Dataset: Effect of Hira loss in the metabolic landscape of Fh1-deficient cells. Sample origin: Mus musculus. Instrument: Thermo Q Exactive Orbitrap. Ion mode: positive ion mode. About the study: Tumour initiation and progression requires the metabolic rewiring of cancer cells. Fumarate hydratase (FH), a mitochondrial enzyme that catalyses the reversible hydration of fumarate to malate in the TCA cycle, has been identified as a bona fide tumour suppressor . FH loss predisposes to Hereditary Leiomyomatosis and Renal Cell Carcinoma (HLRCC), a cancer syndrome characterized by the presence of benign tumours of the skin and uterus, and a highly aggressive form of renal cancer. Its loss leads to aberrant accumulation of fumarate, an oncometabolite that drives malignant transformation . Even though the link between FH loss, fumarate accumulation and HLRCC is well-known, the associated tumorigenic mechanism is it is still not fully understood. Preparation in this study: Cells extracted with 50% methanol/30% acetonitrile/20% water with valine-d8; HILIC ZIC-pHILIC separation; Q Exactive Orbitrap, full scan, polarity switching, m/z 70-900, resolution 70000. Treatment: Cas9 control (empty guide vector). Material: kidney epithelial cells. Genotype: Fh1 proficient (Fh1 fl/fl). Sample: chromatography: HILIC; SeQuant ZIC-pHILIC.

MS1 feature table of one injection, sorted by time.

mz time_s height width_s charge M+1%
358.196 522 2.6e5 14 - -
120.062 523 1.3e6 6 - -
195.088 523 1.0e6 57 - -
446.065 523 7.8e5 15 - -
396.168 523 5.9e5 18 - -
578.273 523 5.7e5 68 - -
505.220 523 5.7e5 17 - -
97.076 523 3.5e5 12 - -
120.056 523 3.4e5 12 - -
221.018 523 3.3e5 12 - -
332.156 524 2.5e5 12 - -
259.107 525 2.8e6 15 - -
88.076 525 1.3e6 9 - -
386.146 525 1.0e6 40 - -
98.983 525 9.0e5 20 - -
212.078 525 6.2e5 8 - -
702.266 525 5.0e5 10 - -
226.107 525 4.3e5 9 - -
288.143 525 4.2e5 13 - -
72.081 525 4.2e5 7 - -
336.147 525 3.9e5 6 - -
104.107 526 2.1e6 15 - -
447.160 526 1.7e6 43 - -
270.148 526 1.2e6 48 - -
537.194 526 8.2e5 10 - -
297.159 526 3.6e5 14 - -
132.065 527 1.8e6 5 - -
470.201 527 1.6e6 29 - -
468.140 527 9.1e5 16 - -
468.171 527 6.4e5 15 - -
214.086 527 3.8e5 8 - -
467.144 527 2.7e5 14 - -
296.065 528 1.4e6 20 - -
157.170 530 7.3e5 20 - -
570.178 530 5.3e5 5 - -
86.095 532 6.5e5 16 - -
402.143 532 5.4e5 10 - -
104.107 533 2.7e6 7 - -
260.171 533 6.8e5 10 - -
140.011 533 3.9e5 8 - -
124.999 534 1.8e6 20 - -
102.128 534 9.4e5 37 - -
349.117 534 8.6e5 10 - -
71.072 534 6.2e5 22 - -
146.081 534 6.2e5 17 - -
245.079 534 4.8e5 9 - -
310.113 534 4.3e5 13 - -
258.067 534 4.3e5 18 - -
196.064 534 4.1e5 8 - -
258.157 534 3.3e5 14 - -
343.153 535 2.1e6 9 - -
212.081 535 8.0e5 7 - -
114.055 535 6.2e5 6 - -
126.102 535 3.4e5 7 - -
247.140 537 1.1e6 11 - -
86.095 537 8.1e5 9 - -
88.076 538 1.3e6 11 - -
376.051 538 1.1e6 8 - -
316.162 538 2.2e5 8 - -
98.983 539 1.2e6 17 - -
127.021 539 1.1e6 7 - -
108.011 539 1.0e6 9 - -
501.065 539 7.5e5 7 - -
127.019 539 5.3e5 8 - -
190.117 539 5.0e5 7 - -
143.048 540 2.4e6 10 - -
253.032 540 8.8e5 6 - -
72.055 541 1.0e6 3 - -
132.091 541 9.7e5 8 - -
148.004 541 9.7e5 7 - -
79.021 543 2.3e6 43 - -
72.055 543 1.1e6 5 - -
71.072 543 1.1e6 9 - -
136.022 543 7.4e5 13 - -
472.265 543 4.5e5 11 - -
87.079 545 1.0e6 9 - -
91.052 545 4.8e5 10 - -
131.082 546 2.4e6 15 - -
325.153 546 1.6e6 10 - -
115.050 546 1.3e6 8 - -
132.068 547 1.8e6 13 - -
258.062 547 1.6e6 11 - -
520.249 548 1.0e6 5 - -
97.293 548 3.0e5 9 - -
600.266 549 2.6e6 8 - -
71.072 549 1.4e6 5 - -
92.059 549 8.4e5 14 - -
132.088 550 1.2e6 16 - -
794.296 553 1.8e6 8 - -
522.202 553 1.2e6 8 - -
627.172 553 4.0e5 8 - -
772.314 554 2.3e6 7 - -
748.282 554 1.7e6 10 - -
726.299 554 1.5e6 9 - -
471.192 554 4.8e5 14 - -
98.983 555 2.4e6 7 - -
86.096 555 1.9e6 16 - -
166.062 555 4.6e5 18 - -
440.061 556 1.1e6 9 - -
305.084 556 1.0e6 10 - -
